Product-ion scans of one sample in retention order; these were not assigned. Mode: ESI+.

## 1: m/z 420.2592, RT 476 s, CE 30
59.755 / 823 | 88.817 / 929 | 142.123 / 896 | 174.719 / 999

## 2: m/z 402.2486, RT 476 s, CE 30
60.045 / 255 | 74.096 / 371 | 88.112 / 999 | 102.128 / 524 | 154.986 / 251 | 192.246 / 270 | 211.973 / 275 | 349.750 / 261

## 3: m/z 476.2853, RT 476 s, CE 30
59.060 / 999 | 62.067 / 793 | 88.111 / 918 | 107.008 / 736 | 290.938 / 798 | 329.408 / 813 | 468.906 / 761

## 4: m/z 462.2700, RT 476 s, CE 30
59.060 / 530 | 88.112 / 999 | 92.986 / 554 | 102.127 / 531

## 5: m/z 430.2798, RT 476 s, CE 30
88.112 / 999 | 129.021 / 321 | 139.021 / 294 | 205.162 / 286

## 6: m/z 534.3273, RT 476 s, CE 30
59.060 / 684 | 88.112 / 999 | 112.075 / 688 | 189.781 / 687

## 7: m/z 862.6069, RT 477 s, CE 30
184.073 / 999 | 804.551 / 32

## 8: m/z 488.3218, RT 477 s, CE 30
56.048 / 331 | 59.044 / 315 | 88.112 / 999 | 102.129 / 346 | 277.726 / 332 | 391.177 / 322

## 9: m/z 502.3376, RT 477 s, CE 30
59.060 / 348 | 88.112 / 999 | 94.033 / 362 | 120.040 / 320 | 123.081 / 320 | 314.315 / 342 | 348.815 / 428 | 370.113 / 344

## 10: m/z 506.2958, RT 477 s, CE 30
88.112 / 999 | 127.988 / 361 | 212.080 / 317 | 245.924 / 360 | 499.423 / 343

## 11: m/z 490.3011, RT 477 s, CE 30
69.781 / 296 | 73.426 / 353 | 73.508 / 312 | 88.112 / 999 | 124.719 / 319 | 415.410 / 327

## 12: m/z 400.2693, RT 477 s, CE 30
54.885 / 545 | 73.332 / 521 | 88.112 / 999 | 126.005 / 602 | 362.571 / 708

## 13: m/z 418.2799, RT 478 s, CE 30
59.060 / 562 | 74.096 / 511 | 88.112 / 999 | 97.065 / 469 | 116.123 / 469 | 301.326 / 411

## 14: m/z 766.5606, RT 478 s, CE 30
86.096 / 31 | 184.073 / 999

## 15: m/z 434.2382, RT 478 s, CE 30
59.060 / 909 | 74.096 / 646 | 83.068 / 562 | 88.112 / 999 | 122.985 / 487 | 136.831 / 534 | 371.796 / 510

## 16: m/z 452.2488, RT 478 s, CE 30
65.943 / 949 | 99.045 / 817 | 103.937 / 876 | 197.115 / 999

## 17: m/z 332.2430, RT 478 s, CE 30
117.608 / 999 | 159.316 / 917 | 169.087 / 847 | 174.361 / 903 | 182.763 / 906 | 249.489 / 925

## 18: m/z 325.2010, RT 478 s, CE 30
80.929 / 693 | 90.879 / 895 | 121.101 / 906 | 123.081 / 999 | 226.883 / 733 | 241.222 / 734

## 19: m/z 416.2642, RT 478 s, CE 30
63.846 / 364 | 88.112 / 999 | 92.568 / 365 | 119.086 / 485 | 347.346 / 420

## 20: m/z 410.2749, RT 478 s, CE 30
89.956 / 751 | 97.065 / 999 | 109.102 / 967 | 116.084 / 743

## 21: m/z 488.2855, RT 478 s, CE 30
88.112 / 999 | 102.128 / 401 | 123.923 / 369 | 362.936 / 317 | 452.383 / 355

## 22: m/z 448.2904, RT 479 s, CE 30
69.116 / 219 | 88.112 / 999 | 97.065 / 192 | 149.024 / 185 | 230.562 / 176

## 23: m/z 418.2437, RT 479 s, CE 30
61.967 / 276 | 88.112 / 999 | 267.250 / 337 | 275.813 / 302

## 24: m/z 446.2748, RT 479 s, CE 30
83.969 / 351 | 88.112 / 999 | 93.042 / 333 | 102.128 / 458 | 111.080 / 404 | 136.121 / 343

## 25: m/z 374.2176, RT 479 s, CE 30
88.112 / 999 | 92.557 / 407 | 103.429 / 478 | 176.121 / 445 | 353.664 / 472

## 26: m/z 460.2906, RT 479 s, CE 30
88.112 / 896 | 102.127 / 392 | 119.086 / 439 | 144.925 / 400 | 159.066 / 999 | 383.317 / 913

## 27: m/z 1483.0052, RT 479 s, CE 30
159.867 / 126 | 184.072 / 999 | 217.966 / 166 | 502.018 / 123

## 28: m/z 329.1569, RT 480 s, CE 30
62.999 / 694 | 121.094 / 610 | 123.080 / 914 | 329.155 / 999

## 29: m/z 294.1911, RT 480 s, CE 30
53.064 / 829 | 53.956 / 894 | 55.825 / 881 | 163.508 / 999 | 193.471 / 836

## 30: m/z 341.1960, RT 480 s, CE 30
53.551 / 884 | 60.114 / 884 | 115.770 / 999 | 130.169 / 825 | 135.058 / 933 | 221.444 / 866

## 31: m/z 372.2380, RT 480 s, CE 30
59.700 / 335 | 60.195 / 314 | 73.124 / 348 | 85.620 / 334 | 88.112 / 999 | 88.879 / 367 | 96.405 / 344 | 109.424 / 337 | 115.045 / 368

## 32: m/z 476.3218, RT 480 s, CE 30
59.060 / 999 | 67.044 / 767 | 99.044 / 708 | 153.940 / 712 | 241.871 / 840 | 367.690 / 688

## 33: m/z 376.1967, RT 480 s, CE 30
88.112 / 999 | 91.036 / 345 | 99.044 / 473 | 101.059 / 384 | 123.081 / 413

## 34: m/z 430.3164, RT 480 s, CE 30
61.992 / 396 | 88.112 / 999 | 112.352 / 306 | 115.705 / 297 | 137.589 / 305 | 164.548 / 292 | 268.768 / 327

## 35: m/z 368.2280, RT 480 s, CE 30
50.961 / 852 | 66.072 / 889 | 68.880 / 886 | 69.070 / 959 | 85.874 / 894 | 88.104 / 806 | 88.938 / 857 | 145.018 / 797 | 158.208 / 844 | 174.956 / 844 | 183.986 / 888 | 185.017 / 887 | 196.939 / 999 | 202.187 / 820 | 222.986 / 825 | 231.209 / 821 | 236.110 / 902 | 277.230 / 926 | 286.055 / 820 | 291.125 / 872 | 346.941 / 809 | 347.076 / 827

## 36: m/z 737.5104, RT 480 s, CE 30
100.627 / 957 | 165.196 / 861 | 260.883 / 999 | 276.551 / 913 | 379.120 / 946

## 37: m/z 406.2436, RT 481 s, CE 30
88.112 / 904 | 98.827 / 896 | 102.503 / 951 | 117.331 / 999 | 210.777 / 855 | 305.977 / 855

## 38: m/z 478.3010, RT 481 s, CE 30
54.923 / 174 | 70.937 / 159 | 88.112 / 999 | 217.854 / 161

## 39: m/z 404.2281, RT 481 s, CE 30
51.347 / 316 | 63.165 / 329 | 88.112 / 999 | 114.686 / 335 | 123.080 / 507 | 263.454 / 299

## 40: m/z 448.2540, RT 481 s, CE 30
88.112 / 999 | 99.044 / 428 | 101.989 / 327 | 320.054 / 362 | 386.335 / 301

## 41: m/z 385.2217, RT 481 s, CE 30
59.060 / 542 | 97.065 / 999 | 123.042 / 570

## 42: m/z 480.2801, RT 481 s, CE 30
58.339 / 795 | 64.765 / 999 | 86.281 / 905 | 97.297 / 882

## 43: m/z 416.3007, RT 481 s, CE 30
56.423 / 394 | 61.760 / 419 | 83.245 / 436 | 88.112 / 999 | 126.941 / 539 | 127.146 / 476 | 175.747 / 400

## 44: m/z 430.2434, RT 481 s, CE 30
62.956 / 275 | 88.112 / 999 | 130.915 / 296 | 143.906 / 367 | 146.893 / 288 | 166.084 / 343

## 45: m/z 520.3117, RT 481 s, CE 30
61.495 / 999 | 95.594 / 762 | 219.706 / 786 | 517.998 / 913

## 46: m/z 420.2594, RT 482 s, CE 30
70.893 / 999 | 84.296 / 943

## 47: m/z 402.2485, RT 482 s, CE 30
66.975 / 373 | 88.112 / 999 | 102.127 / 375 | 132.100 / 347 | 223.064 / 367 | 292.706 / 450

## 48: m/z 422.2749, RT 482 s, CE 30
65.950 / 609 | 78.005 / 588 | 341.181 / 999

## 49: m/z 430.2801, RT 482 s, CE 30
55.400 / 523 | 85.661 / 525 | 88.112 / 999 | 139.210 / 565 | 251.166 / 591 | 292.412 / 531

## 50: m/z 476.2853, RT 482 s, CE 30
97.065 / 904 | 99.044 / 999 | 146.955 / 705 | 147.104 / 742 | 186.182 / 711

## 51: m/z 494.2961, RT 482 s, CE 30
101.996 / 999 | 115.040 / 848 | 285.809 / 780 | 377.318 / 879

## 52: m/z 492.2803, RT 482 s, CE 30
59.061 / 851 | 67.586 / 679 | 78.412 / 552 | 102.128 / 999 | 119.713 / 567 | 138.557 / 538 | 154.900 / 578

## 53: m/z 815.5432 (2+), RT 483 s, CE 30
184.052 / 34 | 184.073 / 999 | 185.078 / 48 | 263.706 / 32 | 524.317 / 47 | 572.423 / 34 | 574.317 / 35 | 643.470 / 95 | 767.466 / 76 | 769.021 / 33 | 826.530 / 51

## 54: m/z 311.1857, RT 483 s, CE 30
74.672 / 999 | 118.862 / 712 | 123.080 / 962 | 145.945 / 689

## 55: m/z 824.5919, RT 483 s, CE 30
127.165 / 30 | 184.073 / 999 | 202.108 / 58 | 340.322 / 36 | 456.911 / 33 | 641.508 / 146 | 766.534 / 57 | 824.596 / 70

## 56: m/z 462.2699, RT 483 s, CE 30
87.979 / 714 | 88.112 / 999 | 97.065 / 919 | 296.169 / 819

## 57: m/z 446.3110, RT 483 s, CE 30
59.060 / 344 | 88.112 / 999 | 123.081 / 337 | 323.214 / 335

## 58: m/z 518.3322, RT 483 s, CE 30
71.082 / 476 | 88.112 / 999 | 123.888 / 548 | 275.928 / 434

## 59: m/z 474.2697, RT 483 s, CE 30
59.060 / 695 | 77.916 / 409 | 88.112 / 999 | 106.994 / 424 | 112.979 / 450 | 170.980 / 441 | 274.739 / 471

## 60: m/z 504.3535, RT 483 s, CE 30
88.112 / 999 | 261.870 / 553 | 342.743 / 514 | 378.987 / 493

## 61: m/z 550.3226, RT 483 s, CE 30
70.341 / 972 | 92.392 / 937 | 248.309 / 982 | 308.106 / 976 | 373.208 / 999

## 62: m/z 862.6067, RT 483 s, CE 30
184.073 / 999 | 804.554 / 51

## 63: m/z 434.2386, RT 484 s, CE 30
88.112 / 999 | 110.146 / 569 | 182.933 / 485 | 259.094 / 537 | 329.930 / 528

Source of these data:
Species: Caenorhabditis elegans
Acquired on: Thermo Orbitrap ID-X Tribrid
Genotype: osm-8(dr170) mutant
Material: whole worms (day 1 adults)
Medium: NGM plates with OP50, 51 mM NaCl
Time: day 1 adult
Method: positive mode lipidomics, C18
Sample: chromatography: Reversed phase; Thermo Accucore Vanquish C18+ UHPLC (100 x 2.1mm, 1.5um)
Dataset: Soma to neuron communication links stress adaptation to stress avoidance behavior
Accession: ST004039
